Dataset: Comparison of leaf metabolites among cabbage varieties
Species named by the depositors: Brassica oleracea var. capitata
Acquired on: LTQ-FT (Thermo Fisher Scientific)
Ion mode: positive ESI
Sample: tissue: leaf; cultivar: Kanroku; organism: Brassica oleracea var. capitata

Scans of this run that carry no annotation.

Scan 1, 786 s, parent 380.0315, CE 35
311.970; I=100

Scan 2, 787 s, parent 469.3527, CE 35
174.973; I=43 | 180.844; I=18 | 189.224; I=58 | 217.196; I=31 | 251.042; I=27 | 308.233; I=40 | 311.868; I=18 | 323.364; I=39 | 340.068; I=37 | 427.121; I=16 | 433.121; I=51 | 435.393; I=100 | 441.000; I=21 | 451.072; I=55

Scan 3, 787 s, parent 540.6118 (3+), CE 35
308.045; I=37 | 335.151; I=23 | 336.079; I=95 | 346.335; I=37 | 378.615; I=41 | 406.961; I=40 | 411.052; I=100 | 481.992; I=21 | 504.252; I=31 | 513.465; I=21 | 716.075; I=28 | 722.463; I=49 | 736.718; I=41 | 966.505; I=42

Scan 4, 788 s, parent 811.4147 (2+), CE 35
666.138; I=17 | 679.772; I=27 | 680.520; I=57 | 722.646; I=15 | 736.350; I=60 | 737.013; I=100 | 788.554; I=22 | 793.270; I=12 | 794.075; I=9 | 1065.456; I=9 | 1066.530; I=10 | 1164.578; I=19 | 1165.562; I=18 | 1221.588; I=9

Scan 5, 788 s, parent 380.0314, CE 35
311.946; I=100

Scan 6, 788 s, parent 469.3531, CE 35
192.947; I=18 | 308.228; I=25 | 339.971; I=27 | 341.227; I=49 | 352.819; I=34 | 366.182; I=23 | 397.055; I=26 | 411.961; I=100 | 425.175; I=24 | 432.891; I=28 | 439.838; I=27 | 442.110; I=18 | 451.214; I=59 | 452.290; I=40

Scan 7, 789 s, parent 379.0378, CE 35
310.072; I=40 | 311.036; I=100

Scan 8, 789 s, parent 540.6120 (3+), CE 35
336.026; I=6 | 411.059; I=5 | 443.222; I=4 | 491.387; I=12 | 497.813; I=7 | 509.474; I=7 | 510.160; I=6 | 583.400; I=3 | 736.576; I=100

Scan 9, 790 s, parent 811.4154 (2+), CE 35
666.187; I=15 | 680.251; I=55 | 681.035; I=11 | 722.591; I=7 | 723.226; I=9 | 728.247; I=6 | 736.759; I=100 | 737.492; I=32 | 788.362; I=19 | 793.986; I=9 | 1066.585; I=8 | 1164.566; I=12 | 1165.608; I=18 | 1222.559; I=9

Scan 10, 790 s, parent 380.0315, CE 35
311.931; I=100

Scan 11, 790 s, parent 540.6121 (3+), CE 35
307.956; I=17 | 310.996; I=12 | 334.067; I=17 | 335.160; I=22 | 336.131; I=100 | 377.988; I=31 | 382.302; I=12 | 408.877; I=22 | 410.960; I=93 | 443.274; I=39 | 471.947; I=34 | 496.849; I=12 | 523.302; I=22 | 736.185; I=31

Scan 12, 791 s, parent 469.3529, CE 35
235.121; I=16 | 276.061; I=13 | 292.682; I=14 | 331.022; I=17 | 340.308; I=34 | 364.035; I=26 | 378.944; I=46 | 387.197; I=28 | 425.706; I=13 | 433.378; I=50 | 439.261; I=14 | 451.062; I=100 | 452.277; I=26 | 459.806; I=15

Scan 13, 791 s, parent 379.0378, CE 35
309.959; I=29 | 310.952; I=100

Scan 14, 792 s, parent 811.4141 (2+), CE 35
666.146; I=11 | 680.160; I=50 | 680.964; I=14 | 722.781; I=16 | 736.661; I=100 | 737.494; I=28 | 788.342; I=25 | 793.679; I=7 | 801.862; I=5 | 1065.510; I=7 | 1164.472; I=12 | 1165.539; I=16 | 1221.611; I=6 | 1222.633; I=7

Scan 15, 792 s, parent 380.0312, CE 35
311.976; I=100

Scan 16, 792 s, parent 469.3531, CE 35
324.826; I=23 | 339.040; I=32 | 346.173; I=16 | 364.452; I=28 | 369.342; I=18 | 379.304; I=27 | 394.118; I=16 | 403.195; I=37 | 406.980; I=16 | 412.483; I=40 | 422.888; I=35 | 432.995; I=54 | 451.049; I=100 | 452.184; I=18

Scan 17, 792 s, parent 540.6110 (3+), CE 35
209.125; I=33 | 230.878; I=26 | 335.885; I=100 | 337.131; I=29 | 379.141; I=43 | 411.236; I=96 | 443.111; I=44 | 444.282; I=24 | 497.746; I=36 | 515.679; I=52 | 522.376; I=51 | 525.897; I=50 | 535.128; I=32 | 736.568; I=63

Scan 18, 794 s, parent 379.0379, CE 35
309.982; I=34 | 310.962; I=100

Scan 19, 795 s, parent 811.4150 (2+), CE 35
665.831; I=11 | 666.496; I=13 | 680.070; I=80 | 680.982; I=14 | 722.675; I=18 | 736.341; I=83 | 736.997; I=100 | 787.762; I=12 | 788.485; I=26 | 793.255; I=10 | 1065.479; I=11 | 1164.540; I=26 | 1165.577; I=20 | 1221.637; I=12

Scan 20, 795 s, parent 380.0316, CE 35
311.891; I=100

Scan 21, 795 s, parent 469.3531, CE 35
250.310; I=27 | 353.236; I=28 | 361.967; I=29 | 373.223; I=38 | 380.131; I=19 | 389.247; I=47 | 393.858; I=27 | 404.934; I=17 | 409.074; I=29 | 419.798; I=16 | 422.986; I=80 | 424.928; I=41 | 451.118; I=100 | 452.185; I=25

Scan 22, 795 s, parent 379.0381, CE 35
310.136; I=39 | 311.028; I=100

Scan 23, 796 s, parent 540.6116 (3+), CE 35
212.921; I=13 | 252.568; I=15 | 336.119; I=37 | 346.231; I=24 | 378.161; I=33 | 407.153; I=22 | 411.152; I=66 | 443.239; I=32 | 450.990; I=17 | 481.568; I=21 | 491.434; I=58 | 493.677; I=23 | 522.463; I=33 | 736.433; I=100

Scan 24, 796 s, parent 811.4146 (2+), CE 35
666.059; I=13 | 679.808; I=26 | 680.579; I=49 | 722.690; I=19 | 736.396; I=62 | 737.006; I=100 | 787.834; I=6 | 788.560; I=20 | 793.119; I=10 | 794.069; I=6 | 1065.413; I=7 | 1164.522; I=16 | 1165.587; I=16 | 1222.657; I=8

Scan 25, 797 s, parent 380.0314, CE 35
311.887; I=100

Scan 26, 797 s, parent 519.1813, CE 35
178.149; I=52 | 235.198; I=13 | 281.238; I=43 | 285.244; I=22 | 305.975; I=36 | 340.037; I=35 | 341.186; I=13 | 356.132; I=39 | 429.069; I=22 | 472.975; I=47 | 476.952; I=13 | 484.476; I=26 | 501.175; I=100 | 509.814; I=64

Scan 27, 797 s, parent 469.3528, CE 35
225.205; I=45 | 308.012; I=28 | 323.150; I=27 | 332.986; I=36 | 368.727; I=99 | 371.105; I=75 | 381.285; I=31 | 406.120; I=38 | 423.145; I=29 | 425.062; I=73 | 428.028; I=54 | 451.036; I=100 | 452.291; I=52 | 460.166; I=45

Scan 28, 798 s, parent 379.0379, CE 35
310.133; I=37 | 311.029; I=100

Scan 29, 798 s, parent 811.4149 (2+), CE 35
666.249; I=12 | 680.138; I=42 | 680.933; I=13 | 722.742; I=14 | 736.691; I=100 | 737.386; I=21 | 737.995; I=5 | 788.535; I=25 | 793.942; I=7 | 1065.427; I=6 | 1066.476; I=8 | 1164.502; I=9 | 1165.513; I=16 | 1222.618; I=7

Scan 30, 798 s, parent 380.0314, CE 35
311.935; I=100

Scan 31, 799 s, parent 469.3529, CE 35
248.940; I=48 | 308.189; I=70 | 336.153; I=35 | 369.134; I=100 | 374.118; I=33 | 383.879; I=31 | 393.215; I=52 | 396.028; I=58 | 412.404; I=58 | 423.144; I=29 | 427.977; I=33 | 429.400; I=43 | 431.184; I=57 | 451.281; I=71

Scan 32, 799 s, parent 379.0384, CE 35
310.002; I=30 | 310.968; I=100

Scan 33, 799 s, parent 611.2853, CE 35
195.100; I=14 | 236.237; I=7 | 366.255; I=11 | 368.320; I=7 | 369.255; I=10 | 397.225; I=42 | 398.247; I=100 | 399.304; I=14 | 437.192; I=14 | 448.236; I=40 | 449.222; I=99 | 450.279; I=19 | 578.293; I=30 | 579.353; I=8

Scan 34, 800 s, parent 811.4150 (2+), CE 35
666.433; I=12 | 680.092; I=51 | 681.081; I=9 | 722.681; I=13 | 736.643; I=100 | 737.483; I=24 | 788.280; I=19 | 793.579; I=6 | 1066.457; I=6 | 1164.504; I=14 | 1165.569; I=13 | 1166.520; I=8 | 1221.600; I=6 | 1222.607; I=7

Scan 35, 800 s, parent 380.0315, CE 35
311.917; I=100

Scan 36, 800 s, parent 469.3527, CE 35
292.294; I=21 | 295.011; I=15 | 307.684; I=52 | 308.381; I=21 | 337.118; I=19 | 341.275; I=35 | 363.408; I=16 | 369.685; I=16 | 382.129; I=16 | 389.357; I=19 | 423.389; I=17 | 425.220; I=47 | 450.903; I=100 | 459.841; I=18

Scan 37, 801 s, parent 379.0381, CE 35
310.039; I=37 | 310.976; I=100

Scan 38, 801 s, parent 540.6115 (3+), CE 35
295.415; I=13 | 308.051; I=16 | 314.914; I=11 | 413.022; I=12 | 425.289; I=12 | 441.918; I=21 | 462.132; I=13 | 468.917; I=34 | 477.333; I=15 | 482.417; I=24 | 512.018; I=17 | 522.485; I=20 | 531.819; I=19 | 736.531; I=100

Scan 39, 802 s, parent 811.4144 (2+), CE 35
665.808; I=8 | 666.535; I=15 | 680.121; I=59 | 681.082; I=14 | 722.421; I=10 | 723.141; I=13 | 736.356; I=58 | 737.010; I=100 | 788.180; I=23 | 793.190; I=8 | 794.000; I=8 | 1065.494; I=11 | 1164.515; I=17 | 1165.618; I=16

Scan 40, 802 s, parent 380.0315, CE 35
311.888; I=100

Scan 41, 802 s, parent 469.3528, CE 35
251.149; I=40 | 288.096; I=38 | 307.192; I=58 | 307.924; I=78 | 354.193; I=40 | 393.910; I=50 | 402.330; I=25 | 403.207; I=63 | 404.337; I=52 | 412.228; I=54 | 420.800; I=26 | 425.335; I=28 | 431.698; I=24 | 450.991; I=100

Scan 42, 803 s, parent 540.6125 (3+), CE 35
256.164; I=19 | 308.336; I=20 | 340.591; I=39 | 348.104; I=19 | 377.973; I=22 | 407.393; I=33 | 411.066; I=37 | 491.360; I=100 | 496.997; I=49 | 505.333; I=28 | 523.404; I=38 | 610.324; I=29 | 679.743; I=31 | 736.209; I=55

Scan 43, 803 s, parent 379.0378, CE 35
310.042; I=36 | 310.991; I=100

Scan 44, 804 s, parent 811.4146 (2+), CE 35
665.788; I=5 | 666.459; I=10 | 680.158; I=54 | 681.078; I=8 | 722.690; I=13 | 736.675; I=100 | 737.431; I=24 | 787.814; I=6 | 788.534; I=16 | 793.289; I=5 | 1065.532; I=7 | 1066.478; I=5 | 1164.493; I=13 | 1165.532; I=14

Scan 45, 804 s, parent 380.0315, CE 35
311.970; I=100

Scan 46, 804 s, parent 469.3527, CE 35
307.262; I=48 | 307.935; I=78 | 336.277; I=83 | 340.060; I=37 | 371.905; I=44 | 394.246; I=45 | 400.372; I=35 | 402.864; I=55 | 425.041; I=68 | 426.193; I=64 | 440.783; I=93 | 450.997; I=100 | 456.175; I=58 | 460.735; I=39

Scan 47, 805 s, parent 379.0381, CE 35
309.981; I=30 | 310.970; I=100

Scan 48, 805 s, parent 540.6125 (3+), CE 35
251.036; I=11 | 348.168; I=14 | 378.262; I=35 | 411.077; I=50 | 465.267; I=14 | 488.708; I=10 | 491.497; I=40 | 496.609; I=11 | 510.265; I=8 | 518.948; I=16 | 522.209; I=28 | 572.539; I=11 | 736.478; I=100 | 738.872; I=9

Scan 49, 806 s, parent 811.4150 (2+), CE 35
666.163; I=12 | 680.124; I=49 | 680.926; I=10 | 722.706; I=11 | 736.639; I=100 | 737.458; I=20 | 788.298; I=20 | 793.850; I=6 | 1065.504; I=6 | 1066.529; I=6 | 1164.519; I=14 | 1165.526; I=11 | 1221.653; I=7 | 1222.658; I=6

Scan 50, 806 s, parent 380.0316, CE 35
311.938; I=100

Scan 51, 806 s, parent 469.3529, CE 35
247.057; I=9 | 260.219; I=6 | 278.850; I=9 | 307.235; I=28 | 338.119; I=7 | 353.178; I=10 | 365.982; I=7 | 410.030; I=10 | 411.666; I=11 | 412.767; I=16 | 427.807; I=12 | 441.240; I=8 | 450.888; I=100 | 459.773; I=18

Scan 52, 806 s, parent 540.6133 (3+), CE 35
308.102; I=5 | 378.241; I=11 | 484.301; I=6 | 491.817; I=7 | 498.472; I=6 | 509.966; I=15 | 519.257; I=7 | 520.342; I=7 | 522.770; I=15 | 680.400; I=10 | 736.240; I=48 | 736.924; I=100 | 737.539; I=8 | 995.675; I=10

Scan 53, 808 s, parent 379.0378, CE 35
310.080; I=38 | 310.972; I=100

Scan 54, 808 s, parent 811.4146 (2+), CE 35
666.237; I=13 | 680.157; I=61 | 680.969; I=12 | 722.706; I=12 | 727.967; I=10 | 736.295; I=34 | 736.967; I=100 | 788.262; I=15 | 788.993; I=8 | 793.555; I=9 | 1065.490; I=9 | 1164.569; I=13 | 1165.583; I=15 | 1221.683; I=7

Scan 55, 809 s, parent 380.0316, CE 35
311.911; I=100

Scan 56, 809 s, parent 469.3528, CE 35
249.190; I=10 | 287.094; I=12 | 307.198; I=11 | 308.105; I=17 | 347.290; I=10 | 371.236; I=17 | 404.810; I=12 | 406.858; I=9 | 412.333; I=23 | 422.792; I=13 | 424.100; I=12 | 425.719; I=9 | 450.954; I=100 | 452.015; I=20

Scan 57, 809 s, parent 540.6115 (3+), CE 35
324.335; I=32 | 335.984; I=20 | 338.096; I=27 | 340.993; I=18 | 349.350; I=28 | 377.896; I=17 | 410.386; I=27 | 464.438; I=20 | 469.261; I=51 | 485.790; I=18 | 491.284; I=38 | 496.485; I=28 | 498.922; I=30 | 736.522; I=100

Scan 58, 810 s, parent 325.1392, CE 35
146.081; I=34 | 212.197; I=3 | 268.182; I=100 | 269.229; I=36 | 307.163; I=4 | 307.943; I=33

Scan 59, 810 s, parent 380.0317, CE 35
311.959; I=100

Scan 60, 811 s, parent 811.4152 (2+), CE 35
666.183; I=12 | 680.200; I=50 | 680.924; I=12 | 722.988; I=11 | 736.683; I=100 | 737.456; I=28 | 788.573; I=16 | 793.241; I=7 | 794.024; I=8 | 1065.568; I=6 | 1164.515; I=12 | 1165.499; I=12 | 1166.541; I=6 | 1222.564; I=6

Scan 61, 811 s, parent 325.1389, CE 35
146.076; I=39 | 212.192; I=3 | 268.195; I=100 | 269.223; I=39 | 307.255; I=13 | 308.012; I=29

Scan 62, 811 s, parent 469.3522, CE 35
293.156; I=8 | 297.684; I=7 | 307.294; I=29 | 308.196; I=100 | 337.695; I=17 | 349.108; I=8 | 353.350; I=11 | 357.076; I=7 | 404.896; I=8 | 408.865; I=9 | 426.705; I=7 | 439.208; I=22 | 441.984; I=8 | 450.887; I=16

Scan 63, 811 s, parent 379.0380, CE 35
310.069; I=39 | 310.997; I=100

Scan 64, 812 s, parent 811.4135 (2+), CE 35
666.165; I=17 | 679.804; I=26 | 680.424; I=52 | 722.617; I=18 | 736.332; I=67 | 737.014; I=100 | 788.131; I=24 | 793.418; I=11 | 801.766; I=9 | 1065.560; I=12 | 1066.523; I=9 | 1164.547; I=20 | 1165.609; I=19 | 1221.591; I=12

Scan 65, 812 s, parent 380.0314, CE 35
311.976; I=100

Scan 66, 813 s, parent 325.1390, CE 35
146.114; I=36 | 212.157; I=4 | 268.167; I=100 | 269.190; I=41 | 307.207; I=7 | 307.998; I=25

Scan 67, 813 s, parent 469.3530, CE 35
204.023; I=14 | 272.224; I=7 | 281.187; I=7 | 307.019; I=45 | 308.057; I=100 | 321.336; I=11 | 340.121; I=10 | 352.993; I=8 | 370.445; I=10 | 409.437; I=6 | 423.319; I=8 | 438.799; I=13 | 451.089; I=30 | 452.237; I=13

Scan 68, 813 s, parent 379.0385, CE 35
309.968; I=32 | 310.969; I=100

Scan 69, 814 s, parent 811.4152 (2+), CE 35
665.864; I=7 | 666.554; I=6 | 680.092; I=45 | 681.048; I=9 | 722.691; I=17 | 728.063; I=7 | 736.628; I=100 | 737.538; I=18 | 788.197; I=17 | 793.239; I=6 | 1164.557; I=13 | 1165.594; I=13 | 1221.579; I=6 | 1222.593; I=6

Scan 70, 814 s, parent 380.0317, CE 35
311.912; I=100

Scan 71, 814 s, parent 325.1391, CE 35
146.148; I=40 | 268.173; I=100 | 269.192; I=55 | 306.900; I=5 | 307.892; I=38

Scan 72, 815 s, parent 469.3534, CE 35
209.182; I=16 | 293.015; I=17 | 307.057; I=16 | 308.271; I=100 | 340.021; I=63 | 352.384; I=17 | 378.815; I=25 | 389.015; I=24 | 394.175; I=25 | 412.946; I=13 | 422.908; I=24 | 424.982; I=21 | 428.189; I=19 | 451.528; I=25

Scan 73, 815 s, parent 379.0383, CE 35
309.975; I=32 | 310.992; I=100

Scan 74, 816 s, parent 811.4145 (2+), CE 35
666.213; I=16 | 679.788; I=22 | 680.542; I=48 | 722.846; I=18 | 728.092; I=7 | 736.291; I=37 | 736.987; I=100 | 788.207; I=16 | 788.854; I=11 | 794.063; I=7 | 1066.580; I=7 | 1164.541; I=16 | 1165.555; I=13 | 1222.605; I=7

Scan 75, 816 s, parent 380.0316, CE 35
311.978; I=100

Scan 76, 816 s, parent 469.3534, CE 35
307.312; I=65 | 308.190; I=51 | 317.216; I=14 | 325.026; I=22 | 335.871; I=17 | 352.333; I=23 | 375.336; I=33 | 408.694; I=25 | 412.273; I=23 | 418.082; I=32 | 422.925; I=17 | 441.288; I=41 | 451.087; I=100 | 460.808; I=15

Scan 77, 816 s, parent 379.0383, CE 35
310.134; I=44 | 311.020; I=100

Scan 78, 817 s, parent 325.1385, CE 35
146.118; I=16 | 268.186; I=100 | 269.128; I=56 | 307.167; I=5 | 307.989; I=14

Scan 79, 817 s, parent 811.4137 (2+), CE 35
666.177; I=11 | 679.898; I=28 | 680.592; I=35 | 722.679; I=12 | 736.620; I=100 | 737.449; I=19 | 788.081; I=18 | 788.893; I=6 | 793.775; I=6 | 1065.506; I=6 | 1164.563; I=15 | 1165.589; I=14 | 1221.580; I=7 | 1222.639; I=6

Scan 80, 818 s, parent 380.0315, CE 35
311.960; I=100

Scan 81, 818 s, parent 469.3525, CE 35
251.049; I=25 | 300.297; I=15 | 302.342; I=28 | 307.086; I=46 | 335.970; I=32 | 340.334; I=37 | 350.189; I=19 | 365.927; I=26 | 383.360; I=19 | 388.915; I=20 | 409.096; I=16 | 432.855; I=32 | 451.220; I=100 | 460.810; I=40

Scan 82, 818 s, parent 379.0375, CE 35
310.018; I=36 | 310.970; I=100

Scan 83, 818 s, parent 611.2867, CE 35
195.139; I=15 | 236.153; I=6 | 366.256; I=12 | 369.244; I=11 | 397.285; I=48 | 398.238; I=100 | 399.253; I=18 | 436.279; I=7 | 437.232; I=12 | 448.247; I=43 | 449.233; I=97 | 450.213; I=18 | 578.275; I=35 | 579.346; I=8

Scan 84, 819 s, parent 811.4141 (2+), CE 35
666.186; I=11 | 679.809; I=18 | 680.560; I=32 | 722.731; I=12 | 736.674; I=100 | 737.479; I=24 | 787.868; I=7 | 788.552; I=17 | 793.915; I=7 | 1065.464; I=6 | 1066.521; I=6 | 1164.605; I=12 | 1165.565; I=12 | 1221.811; I=6

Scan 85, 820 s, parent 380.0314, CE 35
311.953; I=100

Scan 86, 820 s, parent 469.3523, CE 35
254.985; I=49 | 294.354; I=33 | 296.269; I=43 | 307.105; I=59 | 308.385; I=68 | 336.738; I=69 | 391.803; I=37 | 393.915; I=54 | 408.096; I=46 | 409.686; I=100 | 412.455; I=72 | 449.550; I=74 | 456.206; I=86 | 457.050; I=97

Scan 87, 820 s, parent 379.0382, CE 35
309.989; I=29 | 310.968; I=100

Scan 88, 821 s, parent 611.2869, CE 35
195.132; I=15 | 196.142; I=7 | 366.241; I=12 | 369.262; I=11 | 397.242; I=47 | 398.273; I=100 | 399.382; I=16 | 436.183; I=7 | 437.210; I=13 | 448.249; I=41 | 449.268; I=99 | 450.264; I=16 | 578.272; I=34 | 579.307; I=8

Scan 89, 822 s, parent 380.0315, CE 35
311.896; I=100

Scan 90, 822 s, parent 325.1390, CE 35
146.110; I=100 | 268.154; I=62 | 269.179; I=21 | 306.241; I=3 | 307.101; I=13 | 307.940; I=85

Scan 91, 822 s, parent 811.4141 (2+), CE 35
666.535; I=12 | 680.131; I=81 | 681.027; I=10 | 722.673; I=21 | 736.388; I=69 | 736.999; I=100 | 788.163; I=31 | 793.181; I=11 | 801.789; I=8 | 1065.495; I=11 | 1066.488; I=7 | 1164.548; I=21 | 1165.557; I=17 | 1221.581; I=8
